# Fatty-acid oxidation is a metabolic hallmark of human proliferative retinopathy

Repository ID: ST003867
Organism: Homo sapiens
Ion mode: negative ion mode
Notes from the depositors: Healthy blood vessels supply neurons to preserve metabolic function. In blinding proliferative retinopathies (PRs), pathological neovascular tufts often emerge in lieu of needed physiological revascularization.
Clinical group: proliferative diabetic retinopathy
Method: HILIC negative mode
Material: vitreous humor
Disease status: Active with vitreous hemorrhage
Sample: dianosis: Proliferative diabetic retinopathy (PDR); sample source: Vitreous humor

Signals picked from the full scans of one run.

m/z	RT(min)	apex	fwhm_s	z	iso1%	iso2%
214.079	1.33	3.6e5	38	-	-	-
124.012	1.34	1.7e5	20	-	-	-
177.023	1.35	1.7e5	11	-	-	-
112.056	1.35	3.8e5	2	-	-	-
103.015	1.35	1.4e5	4	-	-	-
112.058	1.35	1.4e5	4	-	-	-
173.046	1.35	3.4e5	12	-	-	-
77.970	1.35	2.9e5	13	1	12	-
78.967	1.35	2.2e5	7	-	-	-
91.985	1.35	1.9e5	7	-	-	-
153.056	1.35	1.5e5	5	-	-	-
100.934	1.36	1.2e6	6	-	-	-
135.066	1.36	1.2e6	6	1	9	-
71.014	1.36	1.1e6	3	-	-	-
119.017	1.36	9.5e5	3	-	-	-
109.996	1.36	8.0e5	8	-	-	-
112.047	1.36	3.8e5	4	-	-	-
176.976	1.36	2.0e5	17	-	-	-
114.056	1.36	1.5e5	11	-	-	-
112.056	1.36	4.1e5	10	-	-	-
174.041	1.36	2.3e5	12	-	-	-
103.040	1.36	2.2e5	13	-	-	-
87.045	1.36	1.8e5	19	-	-	-
293.176	1.36	1.4e5	4	-	-	-
115.921	1.37	2.1e5	22	-	-	-
239.023	1.37	1.8e5	6	-	-	-
140.047	1.37	1.5e5	4	-	-	-
151.061	1.37	7.1e5	2	-	-	-
202.072	1.37	4.3e5	14	1	9	-
84.009	1.37	3.1e5	10	-	-	-
129.031	1.38	8.7e5	4	-	-	-
113.049	1.38	6.7e5	11	-	-	-
221.067	1.38	3.4e5	12	-	-	-
171.139	1.38	1.6e5	1	-	-	-
145.037	1.39	8.1e5	8	-	-	-
281.055	1.39	7.2e5	13	-	-	-
102.031	1.39	3.3e5	7	-	-	-
96.977	1.39	2.2e5	13	-	-	-
148.989	1.39	1.7e5	26	-	-	-
218.986	1.39	1.3e5	4	-	-	-
190.991	1.39	1.3e5	13	-	-	-
544.192	1.39	1.6e5	13	-	-	-
129.019	1.40	1.7e6	3	-	-	-
283.052	1.40	2.9e5	12	-	-	-
199.038	1.40	2.0e5	12	-	-	-
175.037	1.40	1.6e5	2	-	-	-
135.066	1.40	9.3e5	3	-	-	-
305.099	1.40	2.2e5	10	-	-	-
175.035	1.40	2.0e5	3	-	-	-
129.031	1.41	1.3e6	2	-	-	-
78.967	1.41	1.7e5	3	-	-	-
143.035	1.41	2.3e5	3	-	-	-
155.947	1.41	2.0e5	6	-	-	-
247.062	1.41	1.4e5	3	-	-	-
130.087	1.42	1.5e5	10	-	-	-
209.074	1.42	1.3e5	5	-	-	-
71.014	1.42	1.1e6	2	-	-	-
195.088	1.42	3.2e5	12	-	-	-
308.074	1.42	2.0e5	8	-	-	-
227.067	1.42	1.9e5	7	-	-	-
96.977	1.42	1.6e5	3	-	-	-
164.065	1.42	2.7e5	15	-	-	-
71.014	1.43	9.9e5	2	-	-	-
246.081	1.43	3.8e5	12	-	-	-
151.040	1.44	2.0e5	4	-	-	-
212.058	1.44	1.7e5	4	-	-	-
83.014	1.44	2.1e5	2	-	-	-
212.058	1.46	2.0e5	2	-	-	-
112.048	1.46	1.8e5	2	-	-	-
233.155	1.47	7.4e5	6	1	20	-
131.035	1.47	3.9e5	8	-	-	-
113.055	1.47	1.1e6	3	-	-	-
122.054	1.47	2.0e5	13	-	-	-
141.001	1.47	1.4e5	8	-	-	-
113.024	1.48	8.2e5	9	-	-	-
143.035	1.48	2.4e5	1	-	-	-
83.014	1.48	2.2e5	3	-	-	-
112.056	1.48	1.4e5	3	-	-	-
212.086	1.49	7.5e5	46	-	-	-
111.020	1.49	5.3e5	7	-	-	-
175.051	1.49	1.6e5	7	-	-	-
163.007	1.49	1.5e6	9	-	-	-
155.947	1.49	2.4e5	9	-	-	-
257.078	1.49	5.9e5	11	1	13	-
181.018	1.49	5.3e5	14	1	17	-
147.030	1.50	3.7e5	17	-	-	-
202.986	1.50	1.5e5	16	-	-	-
146.966	1.50	1.4e5	11	-	-	-
71.014	1.51	1.2e6	3	-	-	-
212.067	1.51	8.1e5	47	-	-	-
212.061	1.51	3.6e5	7	-	-	-
328.061	1.51	1.8e5	12	-	-	-
175.051	1.51	1.6e5	6	-	-	-
113.024	1.51	1.2e6	2	-	-	-
212.058	1.51	1.4e5	4	-	-	-
83.014	1.52	2.1e5	2	-	-	-
223.028	1.52	8.9e5	16	1	7	-
258.075	1.52	1.7e5	19	-	-	-
223.082	1.53	1.5e6	16	1	11	-
111.020	1.53	8.5e5	2	-	-	-
